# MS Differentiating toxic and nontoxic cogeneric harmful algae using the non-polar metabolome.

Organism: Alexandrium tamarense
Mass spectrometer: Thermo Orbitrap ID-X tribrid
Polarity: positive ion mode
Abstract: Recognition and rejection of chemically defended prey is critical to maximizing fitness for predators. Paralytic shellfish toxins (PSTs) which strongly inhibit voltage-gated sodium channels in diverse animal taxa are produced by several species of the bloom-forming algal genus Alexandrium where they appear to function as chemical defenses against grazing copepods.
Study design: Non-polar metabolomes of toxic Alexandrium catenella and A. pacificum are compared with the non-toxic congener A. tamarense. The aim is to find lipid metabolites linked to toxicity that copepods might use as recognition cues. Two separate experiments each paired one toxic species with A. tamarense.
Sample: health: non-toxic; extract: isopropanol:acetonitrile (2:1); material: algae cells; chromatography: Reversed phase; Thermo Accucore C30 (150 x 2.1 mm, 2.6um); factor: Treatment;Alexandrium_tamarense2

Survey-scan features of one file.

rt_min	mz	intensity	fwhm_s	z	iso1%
2.46	702.494	1.0e6	6	-	-
2.46	499.361	7.2e5	3	-	-
2.47	681.434	3.4e6	4	1	46
2.47	696.526	2.9e6	4	1	39
2.47	719.450	1.9e6	4	1	52
2.47	494.405	1.1e6	3	1	32
2.47	609.413	6.6e5	3	-	-
2.48	714.494	1.9e6	4	1	50
2.48	910.556	1.1e6	4	1	45
2.48	746.521	1.1e6	4	1	35
2.48	866.578	1.0e6	3	1	52
2.48	604.457	8.4e5	4	1	35
2.48	978.666	8.4e5	3	1	62
2.48	906.645	7.4e5	3	1	65
2.48	907.350	6.9e5	3	1	86
2.49	930.426	4.9e6	3	1	59
2.49	746.557	4.9e6	3	1	42
2.49	972.473	4.0e6	3	1	61
2.49	760.572	3.5e6	3	1	43
2.49	904.593	2.8e6	6	1	71
2.49	986.488	2.6e6	3	1	60
2.49	664.478	2.4e6	3	1	42
2.49	742.526	2.3e6	3	1	53
2.49	885.368	2.3e6	3	1	46
2.49	878.614	1.6e6	4	1	48
2.49	564.447	1.4e6	4	1	33
2.49	883.570	1.2e6	4	1	60
2.49	619.418	1.2e6	5	1	33
2.49	409.452	1.2e6	3	1	32
2.49	656.452	9.8e5	5	-	-
2.49	760.536	6.6e5	7	1	63
2.50	700.479	4.3e6	3	1	42
2.50	764.487	4.2e6	4	1	57
2.50	888.599	3.1e6	7	1	66
2.50	886.583	2.5e6	5	1	57
2.50	713.462	2.1e6	3	1	44
2.50	770.557	1.9e6	3	1	51
2.50	804.562	1.7e6	7	1	61
2.50	784.573	1.3e6	4	1	53
2.50	642.494	8.9e5	3	1	43
2.50	638.442	8.6e5	9	-	-
2.50	802.583	8.2e5	7	-	-
2.50	614.463	7.4e5	4	1	29
2.50	843.594	6.7e5	5	-	-
2.51	652.500	3.1e6	4	1	34
2.51	705.434	1.7e6	4	1	52
2.51	520.421	1.2e6	3	1	22
2.51	450.379	7.0e5	4	-	-
2.52	409.329	4.4e6	3	1	23
2.52	431.384	2.1e6	8	1	25
2.52	404.373	1.8e6	3	1	23
2.52	786.552	1.2e6	5	1	51
2.52	605.402	8.4e5	3	1	33
2.52	473.431	8.2e5	7	1	26
2.52	626.463	6.2e5	3	-	-
2.53	964.651	2.6e6	3	1	57
2.53	788.567	1.9e6	7	-	-
2.53	600.447	1.0e6	4	1	36
2.53	868.570	8.7e5	7	-	-
2.53	317.248	8.2e5	3	-	-
2.53	476.395	6.9e5	3	-	-
2.53	510.436	6.0e5	3	-	-
2.54	500.373	3.6e6	3	1	35
2.54	728.510	2.8e6	6	1	49
2.54	950.635	1.1e6	3	1	59
2.54	854.614	9.1e5	3	1	65
2.54	625.425	8.9e5	6	1	51
2.55	917.591	3.0e6	4	1	66
2.55	934.617	3.0e6	3	1	67
2.55	466.410	7.2e5	3	-	-
2.56	962.648	3.7e6	3	1	60
2.56	608.473	1.8e6	3	1	33
2.57	730.525	2.0e6	3	1	49
2.57	830.578	1.2e6	10	-	-
2.57	628.472	1.0e6	3	1	59
2.57	714.446	9.1e5	4	-	-
2.57	658.468	8.7e5	4	-	-
2.57	841.579	7.4e5	6	1	39
2.58	583.415	5.2e6	6	1	44
2.58	702.494	2.9e6	4	1	47
2.58	772.572	1.6e6	3	1	41
2.58	834.609	1.3e6	4	1	53
2.58	640.457	1.0e6	8	-	-
2.58	707.450	1.0e6	4	1	45
2.58	848.588	1.0e6	12	-	-
2.58	786.588	9.0e5	3	1	56
2.58	926.635	7.8e5	3	1	72
2.58	668.489	6.4e5	3	1	45
2.58	652.478	9.7e5	4	1	29
2.59	951.507	4.9e6	4	1	58
2.59	949.561	1.4e6	3	1	21
2.59	974.584	6.6e5	3	1	46
2.60	776.462	3.4e6	3	1	44
2.60	395.388	1.7e6	3	1	26
2.60	852.599	7.9e5	6	-	-
2.60	412.415	7.3e5	3	-	-
2.61	546.437	2.4e6	4	1	30
2.61	564.447	1.8e6	3	1	32
2.61	706.525	1.1e6	3	1	51
2.61	496.342	9.7e5	3	1	27
2.61	725.521	7.3e5	3	2	59
2.61	828.547	7.1e5	3	1	48
2.62	678.494	3.6e6	4	1	39
2.62	776.438	1.9e6	3	1	38
2.62	436.342	1.9e6	4	1	34
2.62	767.509	1.8e6	3	1	46
2.62	478.389	1.1e6	4	1	30
2.62	293.248	1.1e6	3	1	24
2.62	806.557	8.0e5	3	1	57
2.62	703.508	7.9e5	3	2	98
2.62	780.599	6.6e5	4	1	78
2.63	683.449	4.3e6	3	1	45
2.63	442.473	3.8e6	3	1	33
2.63	681.495	1.1e6	2	2	46
2.63	786.594	7.8e5	2	-	-
2.63	826.532	7.2e5	3	1	62
2.63	745.502	6.7e5	3	-	-
2.63	482.457	6.6e5	3	1	51
2.63	748.572	6.4e5	3	1	55
2.64	992.682	4.4e6	3	1	71
2.64	413.266	3.9e6	3	1	26
2.64	826.604	3.3e6	3	1	47
2.64	936.569	3.1e6	3	1	61
2.64	744.541	2.4e6	2	1	40
2.64	455.334	2.0e6	2	1	23
2.64	753.612	1.7e6	3	1	52
2.64	848.513	1.6e6	3	1	37
2.64	385.390	1.4e6	3	1	21
2.64	754.526	1.3e6	4	1	43
2.64	806.534	1.3e6	2	1	51
2.64	1051.829	1.2e6	3	1	39
2.64	342.350	1.2e6	3	-	-
2.64	726.494	1.1e6	2	1	34
2.64	877.543	1.1e6	3	1	59
2.64	657.497	1.0e6	3	1	28
2.64	645.413	9.2e5	10	1	48
2.64	659.482	8.2e5	3	2	90
2.64	583.364	8.1e5	3	1	34
2.64	874.529	6.9e5	2	-	-
2.64	465.430	6.9e5	3	1	23
2.65	703.680	3.3e6	3	1	43
2.65	704.510	3.0e6	5	1	53
2.65	759.481	1.4e6	3	1	44
2.65	343.263	1.2e6	3	-	-
2.65	854.635	1.2e6	3	1	45
2.65	810.573	1.2e6	4	1	39
2.65	880.594	1.1e6	3	1	64
2.65	831.581	8.6e5	3	-	-
2.65	709.465	8.0e5	4	1	51
2.65	768.584	7.7e5	4	-	-
2.65	805.566	7.5e5	3	-	-
2.65	922.560	7.5e5	5	1	69
2.65	835.613	7.1e5	2	-	-
2.65	897.629	6.4e5	2	-	-
2.65	742.568	6.0e5	4	1	52
2.65	808.557	6.0e5	3	1	70
2.66	868.570	1.9e6	5	1	88
2.66	684.484	1.1e6	6	1	42
2.66	693.472	8.0e5	4	1	41
2.66	901.580	6.7e5	4	1	40
2.66	333.242	6.4e5	6	-	-
2.67	1032.662	8.7e5	3	1	68
2.67	1879.604	7.6e5	3	1	84
2.68	788.567	2.4e6	5	1	38
2.68	880.540	2.0e6	4	1	40
2.68	755.521	2.0e6	3	1	53
2.68	607.436	1.5e6	5	-	-
2.68	990.703	1.2e6	4	1	58
2.68	1018.646	8.5e5	4	1	40
2.68	858.558	7.0e5	3	-	-
2.69	976.599	2.3e6	4	1	58
2.69	875.584	1.9e6	3	1	33
2.69	812.604	1.9e6	4	1	49
2.69	660.484	1.3e6	8	1	56
2.69	974.564	9.3e5	4	1	66
2.69	698.542	9.2e5	3	-	-
2.69	766.583	3.4e6	3	1	42
2.69	368.425	3.1e6	4	1	24
2.69	756.541	2.5e6	6	1	46
2.69	798.588	2.5e6	6	1	54
2.69	708.484	1.7e6	6	1	46
2.69	642.473	1.2e6	8	-	-
2.69	644.488	1.1e6	9	-	-
2.69	659.450	9.2e5	6	1	44
2.69	1884.057	7.4e5	5	1	138
2.69	864.693	6.9e5	3	1	47
2.69	905.624	6.6e5	3	1	77
2.69	671.428	6.5e5	9	-	-
2.69	703.497	6.2e5	4	-	-
2.70	828.599	4.9e6	4	1	53
2.70	847.613	3.5e6	8	1	23
2.70	593.441	2.2e6	3	1	32
2.70	561.415	1.2e6	3	1	26
2.70	654.494	1.2e6	5	1	63
2.70	668.489	1.2e6	10	-	-
2.70	666.473	1.1e6	5	1	42
2.70	869.648	1.1e6	3	1	47
2.70	976.651	1.0e6	3	1	68
2.70	502.410	9.3e5	4	1	34
2.70	655.489	8.8e5	3	1	33
